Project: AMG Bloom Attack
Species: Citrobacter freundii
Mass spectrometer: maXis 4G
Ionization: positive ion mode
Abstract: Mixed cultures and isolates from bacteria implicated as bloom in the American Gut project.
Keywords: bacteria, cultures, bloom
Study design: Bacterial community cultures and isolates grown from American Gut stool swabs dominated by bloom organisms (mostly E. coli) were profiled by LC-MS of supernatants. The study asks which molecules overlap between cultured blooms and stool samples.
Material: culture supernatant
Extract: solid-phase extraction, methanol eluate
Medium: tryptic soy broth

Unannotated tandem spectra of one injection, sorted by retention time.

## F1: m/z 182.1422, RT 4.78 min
(108.0969;1011),
(122.1178;867),
(123.1311;1272),
(135.1360;1561),
(136.1513;723),
(138.1212;1214),
(147.1019;925),
(153.1896;3496),
(154.1149;838),
(155.1721;2456),
(161.0751;838),
(163.1099;867),
(164.1205;896),
(182.1425;10000)

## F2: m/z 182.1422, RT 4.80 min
(99.0853;952),
(105.0625;887),
(112.1043;823),
(123.1306;1234),
(131.0120;606),
(134.1063;779),
(135.1369;779),
(152.1131;649),
(153.1899;2338),
(155.1715;1797),
(156.1700;779),
(162.0968;909),
(164.1257;1559),
(182.1419;10000)

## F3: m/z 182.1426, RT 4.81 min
(84.0960;575),
(97.1082;698),
(121.0361;575),
(121.1089;616),
(122.1304;534),
(123.1303;862),
(135.1633;780),
(143.1336;555),
(153.1948;575),
(155.0165;616),
(155.1707;1294),
(161.1596;677),
(164.1255;945),
(182.1416;10000)

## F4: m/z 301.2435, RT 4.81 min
(95.1171;900),
(121.0188;967),
(121.0400;800),
(135.0312;900),
(158.0708;1100),
(159.0284;967),
(171.0686;867),
(180.0526;867),
(242.0656;867),
(267.2007;1433),
(267.9374;833),
(270.1927;1166),
(281.1537;800),
(301.2401;10000)

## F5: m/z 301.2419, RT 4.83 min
(82.0538;1422),
(84.0727;1333),
(130.1223;1022),
(131.0272;978),
(149.1056;1111),
(177.1693;1111),
(182.1248;1422),
(201.1981;1155),
(218.2539;1200),
(261.2219;1155),
(262.1401;1067),
(280.0594;1333),
(283.1666;1466),
(301.2426;10000)

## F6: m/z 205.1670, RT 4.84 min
(115.0864;588),
(115.0972;710),
(118.1042;892),
(130.1044;629),
(133.1290;649),
(146.1092;2698),
(159.1407;832),
(164.8488;609),
(173.1589;629),
(179.1785;670),
(184.1495;2312),
(188.0856;811),
(188.1350;10000),
(197.2039;609)

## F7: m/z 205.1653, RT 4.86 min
(115.0867;648),
(117.1055;933),
(118.1045;1036),
(120.1199;648),
(127.1144;622),
(138.1742;777),
(142.1102;777),
(144.1322;1373),
(146.1062;1761),
(147.1312;907),
(159.1445;1450),
(160.1053;751),
(173.1420;725),
(188.1326;10000)

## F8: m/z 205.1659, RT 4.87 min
(118.1040;1225),
(130.1075;238),
(132.1243;568),
(142.1124;360),
(143.1195;598),
(144.1282;829),
(146.1084;2458),
(147.1109;225),
(159.1438;533),
(170.1149;270),
(188.1336;10000),
(189.1388;1128),
(205.1654;360)

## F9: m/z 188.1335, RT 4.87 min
(115.0916;920),
(116.0952;191),
(118.1029;2676),
(119.1064;289),
(142.1118;710),
(143.1210;1802),
(144.0956;243),
(144.1272;842),
(145.1334;381),
(146.1088;6143),
(147.1129;342),
(170.1154;927),
(173.1366;454),
(188.1324;10000)

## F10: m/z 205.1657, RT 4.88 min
(115.0905;252),
(118.1035;1118),
(130.1081;338),
(132.1256;677),
(142.1104;300),
(143.1194;436),
(144.1285;861),
(146.1084;2515),
(159.1452;707),
(170.1162;406),
(188.1333;10000),
(189.1373;1178),
(205.1647;405)

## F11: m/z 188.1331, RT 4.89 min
(91.0857;347),
(115.0946;451),
(116.0923;347),
(117.0949;1014),
(118.1052;3906),
(119.1075;498),
(142.1113;573),
(143.1200;3511),
(144.0882;516),
(144.1290;2216),
(146.1086;9971),
(147.1136;948),
(170.1167;1661),
(188.1337;10000)

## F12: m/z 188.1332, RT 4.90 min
(103.0878;615),
(115.0921;1620),
(117.1075;592),
(118.1024;5586),
(119.1072;793),
(135.0044;547),
(142.0290;536),
(142.1114;1832),
(143.1219;2625),
(144.1288;4570),
(146.1079;10000),
(147.1120;927),
(170.1111;715),
(188.1332;9453)
